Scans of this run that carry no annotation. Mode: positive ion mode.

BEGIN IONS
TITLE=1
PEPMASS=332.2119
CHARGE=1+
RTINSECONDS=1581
98.985 40
242.863 5
259.878 11
260.875 33
268.264 8
269.267 20
270.270 72
271.273 8
285.856 4
286.854 11
303.867 14
304.865 37
319.211 7
332.212 100
END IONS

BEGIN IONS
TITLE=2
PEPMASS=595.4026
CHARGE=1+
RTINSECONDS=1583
66.932 10
139.016 3
184.074 7
317.178 100
318.182 8
335.189 68
336.192 8
END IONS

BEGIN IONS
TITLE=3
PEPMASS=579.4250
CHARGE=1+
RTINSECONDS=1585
301.200 28
302.202 3
319.211 100
320.214 13
337.222 20
END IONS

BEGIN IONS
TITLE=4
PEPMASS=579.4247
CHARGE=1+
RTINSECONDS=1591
301.200 28
302.203 3
319.211 100
320.214 13
337.222 20
END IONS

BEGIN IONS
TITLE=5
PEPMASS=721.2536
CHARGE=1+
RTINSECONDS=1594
165.091 7
259.205 18
277.216 45
278.219 8
323.136 13
325.132 13
333.151 24
334.155 7
341.145 100
342.149 26
343.142 88
344.145 28
345.141 51
369.165 9
END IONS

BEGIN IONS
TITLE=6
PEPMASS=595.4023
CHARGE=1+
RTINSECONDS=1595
259.205 3
277.216 11
317.178 100
318.182 9
323.134 7
335.189 76
336.192 7
341.145 54
342.149 6
END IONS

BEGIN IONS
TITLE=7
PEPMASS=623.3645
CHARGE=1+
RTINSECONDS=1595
175.148 4
193.123 5
207.138 3
217.195 3
259.205 9
275.201 3
277.216 24
278.219 5
326.132 5
327.130 14
343.144 13
344.145 25
345.141 100
346.144 10
END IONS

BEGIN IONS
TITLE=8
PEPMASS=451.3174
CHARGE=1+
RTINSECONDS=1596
62.061 1
135.116 1
311.188 1
311.258 14
317.178 1
345.143 1
451.318 100
END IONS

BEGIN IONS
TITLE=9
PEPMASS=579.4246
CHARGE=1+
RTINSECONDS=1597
301.200 28
302.203 3
319.211 100
320.214 13
337.222 19
END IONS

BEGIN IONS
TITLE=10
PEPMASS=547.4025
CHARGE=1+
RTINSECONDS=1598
104.107 4
184.073 56
293.178 24
311.189 100
312.192 8
329.200 22
END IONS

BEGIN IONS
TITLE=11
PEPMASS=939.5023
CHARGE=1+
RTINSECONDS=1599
277.216 33
299.195 13
323.136 19
325.132 16
327.130 14
339.128 26
341.147 100
342.152 23
343.143 89
344.144 36
345.141 75
661.278 20
685.278 31
939.506 93
END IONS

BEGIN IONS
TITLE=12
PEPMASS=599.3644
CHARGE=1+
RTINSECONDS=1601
147.081 4
175.148 5
179.106 4
193.122 5
207.138 4
259.206 9
277.216 26
278.219 6
326.133 4
327.131 14
343.144 16
344.144 31
345.141 100
346.143 8
END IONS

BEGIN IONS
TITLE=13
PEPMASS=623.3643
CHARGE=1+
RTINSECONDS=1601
175.148 4
193.122 4
207.137 4
241.195 4
259.206 9
277.216 26
278.219 6
323.196 6
326.135 3
327.130 12
343.143 12
344.145 27
345.141 100
346.144 8
END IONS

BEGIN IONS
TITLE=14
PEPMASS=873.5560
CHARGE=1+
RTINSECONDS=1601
299.196 100
300.199 21
301.202 3
341.146 5
343.142 7
637.349 3
873.562 34
END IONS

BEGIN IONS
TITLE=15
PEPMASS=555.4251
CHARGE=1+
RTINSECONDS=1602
301.200 25
313.222 5
319.211 100
320.214 14
337.222 23
338.225 3
END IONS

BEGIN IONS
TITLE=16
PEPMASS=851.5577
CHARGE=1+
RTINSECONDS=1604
293.195 3
299.195 3
311.207 2
312.210 1
317.178 2
319.143 1
321.140 2
335.190 1
341.147 1
343.141 2
613.338 2
614.349 4
615.346 6
851.560 100
END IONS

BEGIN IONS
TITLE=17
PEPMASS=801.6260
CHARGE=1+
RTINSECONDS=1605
293.178 22
311.189 100
312.192 7
329.199 22
END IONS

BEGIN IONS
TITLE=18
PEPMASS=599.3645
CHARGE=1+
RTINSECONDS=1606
165.091 4
175.148 6
193.122 4
207.137 4
241.194 4
259.205 9
277.216 26
278.219 7
326.134 4
327.131 13
343.143 14
344.144 28
345.141 100
346.144 9
END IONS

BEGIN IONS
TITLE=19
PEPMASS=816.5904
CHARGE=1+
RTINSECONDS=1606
151.977 9
238.065 20
242.060 12
251.073 9
252.081 23
256.075 30
269.084 9
270.090 18
306.127 33
308.143 100
309.149 20
326.154 17
327.161 24
340.134 9
END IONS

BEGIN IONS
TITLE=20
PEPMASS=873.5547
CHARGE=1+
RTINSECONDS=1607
299.195 100
300.199 21
873.562 13
END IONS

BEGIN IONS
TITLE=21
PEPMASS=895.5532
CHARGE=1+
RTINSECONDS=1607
299.196 57
300.199 13
317.126 7
318.129 7
319.124 30
320.140 5
321.141 20
323.195 100
324.199 26
337.134 6
339.152 8
640.277 6
641.276 10
659.287 8
END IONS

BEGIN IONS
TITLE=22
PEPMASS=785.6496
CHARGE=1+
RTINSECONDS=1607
277.200 7
295.211 51
296.214 7
313.222 100
314.224 13
331.232 36
332.236 4
END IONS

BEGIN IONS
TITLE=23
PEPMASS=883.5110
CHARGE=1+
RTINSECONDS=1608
307.135 12
308.139 4
309.151 5
317.145 3
319.142 3
321.142 3
325.146 6
327.162 6
628.289 3
629.287 6
646.298 5
647.296 8
851.562 2
883.509 100
END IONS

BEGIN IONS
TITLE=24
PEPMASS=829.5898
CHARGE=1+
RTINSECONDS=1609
184.074 4
217.195 8
235.205 12
251.201 4
299.197 9
317.122 7
318.124 7
319.140 25
320.145 36
321.141 100
322.145 6
337.154 17
338.155 21
339.151 51
END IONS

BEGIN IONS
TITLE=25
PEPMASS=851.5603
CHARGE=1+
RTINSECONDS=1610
67.034 1
67.037 1
293.197 3
299.195 4
311.208 3
312.210 1
319.140 1
320.145 1
321.141 2
343.140 1
613.340 2
614.350 3
615.346 6
851.560 100
END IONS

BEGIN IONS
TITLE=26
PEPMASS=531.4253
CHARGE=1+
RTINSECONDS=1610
277.199 9
295.211 58
296.214 7
313.222 100
314.224 12
331.233 34
332.235 4
END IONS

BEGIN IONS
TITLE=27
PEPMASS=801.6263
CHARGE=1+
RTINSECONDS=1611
293.178 23
311.189 100
312.192 7
329.200 22
END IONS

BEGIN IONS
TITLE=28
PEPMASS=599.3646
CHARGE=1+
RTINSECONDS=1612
81.070 3
175.148 5
207.137 5
217.195 4
259.205 11
275.201 4
277.216 26
278.219 6
326.134 4
327.130 14
343.143 13
344.145 29
345.141 100
346.143 8
END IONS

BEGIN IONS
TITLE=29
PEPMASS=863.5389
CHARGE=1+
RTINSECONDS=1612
104.107 2
291.163 2
293.179 1
299.195 4
300.200 1
309.173 4
311.189 4
327.186 1
515.057 1
553.071 1
609.317 5
627.326 10
628.330 1
863.541 100
END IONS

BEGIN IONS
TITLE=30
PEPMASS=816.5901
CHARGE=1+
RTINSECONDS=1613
72.938 10
90.948 9
224.050 11
228.043 9
238.065 21
242.060 17
252.081 22
256.075 38
270.091 15
306.127 32
308.143 100
309.150 22
326.155 17
327.161 22
END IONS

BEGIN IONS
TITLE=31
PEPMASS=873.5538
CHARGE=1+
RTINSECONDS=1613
299.196 100
300.199 23
301.202 3
873.562 11
END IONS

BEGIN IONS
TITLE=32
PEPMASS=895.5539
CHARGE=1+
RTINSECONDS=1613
299.196 57
300.199 12
317.126 9
318.128 11
319.124 40
320.133 8
321.141 25
323.195 100
324.199 24
337.134 8
339.152 11
640.280 9
641.277 13
659.285 13
END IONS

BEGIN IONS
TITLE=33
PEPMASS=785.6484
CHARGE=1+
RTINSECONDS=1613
66.928 3
66.932 3
277.200 7
295.211 50
296.213 5
313.222 100
314.225 14
331.233 41
332.235 4
END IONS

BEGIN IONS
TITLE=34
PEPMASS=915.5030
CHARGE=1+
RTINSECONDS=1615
275.200 13
277.217 19
323.136 10
325.133 9
339.128 25
341.148 64
342.153 15
343.143 52
344.145 23
345.141 46
660.285 12
661.278 33
679.290 9
915.505 100
END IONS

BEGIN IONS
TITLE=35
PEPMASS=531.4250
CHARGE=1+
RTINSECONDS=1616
277.199 8
295.211 60
296.214 7
313.222 100
314.224 13
331.233 35
332.235 5
END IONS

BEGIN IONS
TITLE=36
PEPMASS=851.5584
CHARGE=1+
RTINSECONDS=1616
66.880 5
104.107 1
293.196 3
294.200 1
299.195 4
311.206 4
312.209 1
317.179 1
321.142 1
343.142 2
613.342 1
614.351 4
615.343 6
851.560 100
END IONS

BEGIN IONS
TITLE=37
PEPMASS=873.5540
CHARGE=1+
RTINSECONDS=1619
299.196 100
300.199 21
873.562 10
END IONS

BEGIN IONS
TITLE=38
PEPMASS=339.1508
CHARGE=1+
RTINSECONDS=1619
55.935 4
69.070 3
95.086 4
97.101 3
217.195 3
269.084 4
293.178 24
311.189 100
312.193 10
319.126 8
321.142 7
329.200 21
339.151 4
END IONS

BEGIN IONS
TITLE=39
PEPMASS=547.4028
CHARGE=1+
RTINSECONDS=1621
184.073 34
293.178 26
311.189 100
312.192 7
329.200 18
END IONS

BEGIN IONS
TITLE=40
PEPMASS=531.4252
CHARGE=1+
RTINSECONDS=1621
277.199 9
295.212 58
296.214 7
313.222 100
314.224 12
331.233 39
332.235 5
END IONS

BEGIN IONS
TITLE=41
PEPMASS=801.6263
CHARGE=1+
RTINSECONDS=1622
293.178 25
311.189 100
312.192 7
329.200 19
END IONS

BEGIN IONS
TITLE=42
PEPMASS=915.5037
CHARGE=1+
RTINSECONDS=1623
104.108 10
259.206 11
275.201 13
277.216 19
325.132 10
339.128 27
341.148 54
342.154 14
343.144 54
344.145 26
345.141 43
660.284 11
661.281 32
915.505 100
END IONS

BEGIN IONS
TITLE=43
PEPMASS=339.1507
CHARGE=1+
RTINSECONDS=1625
69.070 3
97.101 3
111.117 3
217.195 5
235.206 3
293.178 25
311.189 100
312.193 7
319.126 8
321.140 5
325.166 4
329.199 20
339.152 4
END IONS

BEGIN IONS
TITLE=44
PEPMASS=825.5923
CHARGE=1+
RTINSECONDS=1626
97.101 4
104.107 14
184.073 4
217.195 9
235.205 12
251.201 4
315.129 28
317.145 100
317.179 49
318.149 6
318.183 4
333.140 5
335.155 58
335.190 38
END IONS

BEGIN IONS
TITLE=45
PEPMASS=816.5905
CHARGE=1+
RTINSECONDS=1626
104.107 67
155.987 16
170.003 27
184.073 33
210.034 17
214.029 17
224.050 16
228.044 86
242.059 28
306.128 24
308.143 100
309.151 34
326.161 17
327.161 51
END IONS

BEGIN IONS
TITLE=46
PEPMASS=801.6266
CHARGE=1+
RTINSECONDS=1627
293.178 26
311.189 100
312.193 6
329.200 17
END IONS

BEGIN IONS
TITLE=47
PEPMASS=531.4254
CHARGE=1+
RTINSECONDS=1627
86.097 3
277.199 10
295.211 60
296.214 7
313.222 100
314.224 12
331.233 41
332.235 5
END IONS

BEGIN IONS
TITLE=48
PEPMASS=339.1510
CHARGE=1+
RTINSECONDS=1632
55.935 4
83.086 3
217.195 5
293.178 27
311.189 100
312.193 8
319.125 7
321.141 7
329.200 15
339.152 3
END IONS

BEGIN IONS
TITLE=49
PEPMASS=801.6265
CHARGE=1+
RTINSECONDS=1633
293.178 25
311.189 100
312.192 6
329.199 18
END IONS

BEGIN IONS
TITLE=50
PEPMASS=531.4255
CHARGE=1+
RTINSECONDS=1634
86.097 3
277.199 10
295.211 60
296.214 7
313.222 100
314.224 13
331.233 40
332.235 5
END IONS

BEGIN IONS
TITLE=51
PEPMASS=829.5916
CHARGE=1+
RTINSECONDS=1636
97.102 5
104.107 34
184.073 22
217.194 17
235.206 11
299.196 9
317.125 10
318.127 10
319.141 32
320.145 36
321.141 100
337.154 17
338.154 18
339.151 59
END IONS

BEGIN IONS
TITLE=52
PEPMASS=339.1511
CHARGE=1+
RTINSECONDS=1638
66.884 6
217.195 5
293.178 25
311.189 100
312.193 8
319.126 6
321.142 6
325.167 3
329.200 18
339.152 3
END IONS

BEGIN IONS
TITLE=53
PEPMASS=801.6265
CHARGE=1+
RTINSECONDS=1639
293.178 24
311.189 100
312.193 7
329.200 19
END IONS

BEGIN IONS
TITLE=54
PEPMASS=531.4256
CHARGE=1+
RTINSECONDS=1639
86.097 3
277.198 8
295.211 59
296.214 8
313.222 100
314.224 13
331.232 40
332.235 5
END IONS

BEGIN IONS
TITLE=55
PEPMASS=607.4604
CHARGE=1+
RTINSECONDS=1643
104.107 4
293.178 4
297.210 16
311.189 12
315.220 5
353.236 100
354.239 9
371.247 10
END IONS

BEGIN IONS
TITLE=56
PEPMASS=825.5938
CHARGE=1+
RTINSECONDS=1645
81.070 3
86.097 5
104.107 55
184.074 3
217.195 5
235.206 9
315.130 24
317.145 100
317.179 66
318.150 4
333.142 4
335.155 48
335.190 38
492.346 3
END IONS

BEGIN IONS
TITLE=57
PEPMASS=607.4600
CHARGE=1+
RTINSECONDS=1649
293.178 4
297.210 16
311.189 14
315.220 5
353.236 100
354.239 9
371.247 10
607.465 7
END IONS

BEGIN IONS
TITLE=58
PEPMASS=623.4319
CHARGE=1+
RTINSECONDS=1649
104.107 6
184.073 15
295.170 3
309.203 7
313.182 9
321.083 4
327.161 4
337.271 5
367.193 7
368.212 3
369.208 100
370.211 10
465.713 3
623.425 3
END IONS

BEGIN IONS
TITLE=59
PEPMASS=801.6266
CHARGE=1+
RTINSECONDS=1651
86.097 4
104.107 30
293.178 25
311.189 100
312.192 7
329.200 17
464.348 4
END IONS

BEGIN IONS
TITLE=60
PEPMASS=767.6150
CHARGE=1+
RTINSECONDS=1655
86.097 4
104.107 14
337.271 100
338.274 11
453.334 37
454.337 4
471.145 3
END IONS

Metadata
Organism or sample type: Bathymodiolus azoricus
Mass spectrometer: Q Exactive
Preparation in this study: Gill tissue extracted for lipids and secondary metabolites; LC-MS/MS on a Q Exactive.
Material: gill tissue
Study: Bathymodiolus comp
Keywords: metabolomics
Repository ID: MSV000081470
